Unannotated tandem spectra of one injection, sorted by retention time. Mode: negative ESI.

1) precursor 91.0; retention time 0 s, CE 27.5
20-100%: 90.9 | 5-20%: 59.0 70.9 | 0-5%: 89.0

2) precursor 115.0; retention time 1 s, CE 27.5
20-100%: 114.9 | 0-5%: 70.9 96.9

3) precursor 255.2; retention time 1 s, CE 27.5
20-100%: 236.8 | 5-20%: 183.2 234.1 235.9 255.4 | 0-5%: 211.2 226.5 238.4 241.7 245.1 246.0

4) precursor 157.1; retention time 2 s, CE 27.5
20-100%: 157.0 | 5-20%: 112.9 139.1 | 0-5%: 95.0 97.1 99.0 100.9 102.1 110.9 111.9 113.8 127.2 129.0 137.1 138.1

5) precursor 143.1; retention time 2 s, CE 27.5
20-100%: 143.0 | 0-5%: 96.9 98.9 102.0 113.9 115.0 125.0

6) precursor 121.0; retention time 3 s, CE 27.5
20-100%: 121.0 | 0-5%: 77.0 93.1

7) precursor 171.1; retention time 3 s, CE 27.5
20-100%: 127.0 171.1 | 5-20%: 126.0 153.1 | 0-5%: 71.1 73.1 81.0 87.0 108.2 109.0 113.2 125.0 128.1 141.0 149.9 152.1 153.9 169.0

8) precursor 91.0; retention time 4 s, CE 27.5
20-100%: 90.9 | 5-20%: 70.9 | 0-5%: 58.8 88.8

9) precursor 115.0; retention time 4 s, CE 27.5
20-100%: 115.0 | 0-5%: 71.0 96.9

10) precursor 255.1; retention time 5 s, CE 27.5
20-100%: 237.0 | 5-20%: 125.0 175.1 197.0 210.1 225.3 232.3 236.1 238.0 245.1 246.9 255.2 | 0-5%: 154.8 187.8 192.1 193.9 211.2 212.0 226.8 242.0 245.9

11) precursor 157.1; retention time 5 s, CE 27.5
20-100%: 157.1 | 5-20%: 113.0 | 0-5%: 84.0 99.1 100.8 114.1 127.1 128.0 139.0 141.9 147.1

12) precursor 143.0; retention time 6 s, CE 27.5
20-100%: 143.1 | 5-20%: 124.9 | 0-5%: 86.9 98.9 112.9

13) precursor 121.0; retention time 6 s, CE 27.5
20-100%: 120.9 | 5-20%: 77.0

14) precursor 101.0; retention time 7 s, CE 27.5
20-100%: 101.0 | 0-5%: 57.1 73.1

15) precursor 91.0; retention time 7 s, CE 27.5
20-100%: 90.9 | 5-20%: 59.0 71.0 | 0-5%: 88.8

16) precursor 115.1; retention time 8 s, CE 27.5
20-100%: 115.0 | 0-5%: 71.1 97.0

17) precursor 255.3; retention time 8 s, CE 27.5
20-100%: 236.8 255.2 | 5-20%: 211.2 238.0 | 0-5%: 193.3 200.9 222.9 224.9

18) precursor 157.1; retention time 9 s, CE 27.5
20-100%: 157.0 | 5-20%: 113.0 | 0-5%: 71.1 87.0 95.0 101.1 111.1 139.0

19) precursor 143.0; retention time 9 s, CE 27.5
20-100%: 143.0 | 0-5%: 71.1 99.0 114.0 125.0

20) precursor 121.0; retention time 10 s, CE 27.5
20-100%: 120.8 | 0-5%: 77.0 92.9

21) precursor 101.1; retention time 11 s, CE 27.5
20-100%: 100.9 | 0-5%: 56.9

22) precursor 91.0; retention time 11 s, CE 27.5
20-100%: 90.9 | 5-20%: 71.0 | 0-5%: 59.0 89.1

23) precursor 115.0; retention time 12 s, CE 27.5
20-100%: 114.9 | 0-5%: 70.9 96.9

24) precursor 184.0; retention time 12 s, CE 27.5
20-100%: 139.1 165.0 | 5-20%: 56.9 89.1 93.1 97.2 102.0 109.0 111.1 113.3 125.0 140.8 152.9 154.6 166.0 166.9 | 0-5%: 68.8 92.0 94.9 101.1 114.1 120.6 123.0 126.0 126.8 137.1 146.9 167.9

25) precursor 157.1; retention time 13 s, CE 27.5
20-100%: 157.0 | 5-20%: 113.0 139.1 | 0-5%: 87.1 111.5 114.1 127.1 128.2 129.1 138.0

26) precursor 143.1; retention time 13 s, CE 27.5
20-100%: 143.1 | 0-5%: 81.0 98.9 125.0

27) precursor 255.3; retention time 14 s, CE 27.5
20-100%: 211.0 236.9 238.0 255.1 | 5-20%: 245.0 246.4 | 0-5%: 89.2 100.8 139.0 149.1 193.2 198.1 216.2

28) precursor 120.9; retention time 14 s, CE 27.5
20-100%: 120.9 | 0-5%: 76.8 93.1

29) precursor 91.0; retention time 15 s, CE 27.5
20-100%: 91.0 | 5-20%: 71.0 | 0-5%: 59.0 88.9

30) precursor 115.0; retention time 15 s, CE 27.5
20-100%: 114.9 | 0-5%: 59.0 70.9 96.8

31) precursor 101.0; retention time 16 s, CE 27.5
20-100%: 100.9 | 0-5%: 57.1

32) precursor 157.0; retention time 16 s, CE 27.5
20-100%: 157.0 | 5-20%: 113.0 139.0 | 0-5%: 82.9 85.0 95.0 110.9 112.0 127.0 138.0

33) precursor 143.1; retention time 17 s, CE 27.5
20-100%: 142.9 | 5-20%: 99.0 | 0-5%: 81.1 83.0 114.0 124.9

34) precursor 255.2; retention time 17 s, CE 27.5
20-100%: 236.8 255.1 | 5-20%: 192.5 211.1 211.8 227.0 235.9 237.8 | 0-5%: 153.9 209.2 239.2 244.9

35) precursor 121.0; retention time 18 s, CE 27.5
20-100%: 121.0 | 0-5%: 77.0

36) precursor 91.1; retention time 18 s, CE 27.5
20-100%: 91.0 | 5-20%: 70.9 | 0-5%: 59.0 89.0

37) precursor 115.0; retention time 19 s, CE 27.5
20-100%: 115.0 | 0-5%: 71.0 97.0

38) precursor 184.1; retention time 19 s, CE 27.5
20-100%: 89.0 139.0 141.0 165.0 | 5-20%: 69.0 87.1 93.0 97.2 109.0 110.0 121.0 123.3 129.2 133.2 137.0 140.1 155.1 166.0 166.8 181.2 | 0-5%: 57.0 71.0 95.9 102.0 117.0 124.3 153.1 156.0 174.3

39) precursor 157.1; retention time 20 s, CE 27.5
20-100%: 157.1 | 5-20%: 113.1 139.1 | 0-5%: 87.0 99.1 110.9 117.0 129.1

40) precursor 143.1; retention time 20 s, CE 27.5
20-100%: 143.1 | 0-5%: 71.1 82.9 97.0 99.1 114.9 124.3 125.1

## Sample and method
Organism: Rattus norvegicus
Instrument: Thermo Q Exactive Orbitrap
Preparation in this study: Brain hemisphere flash frozen in liquid nitrogen; reversed phase ACE Excel 2 C18-PFP column (100 x 2.1 mm, 2 um); Thermo Q Exactive Orbitrap, positive and negative modes.
Method: negative mode, reversed phase C18-PFP
Material: brain tissue
This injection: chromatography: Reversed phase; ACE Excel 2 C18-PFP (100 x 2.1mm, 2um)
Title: Cocaine administration and withdrawal
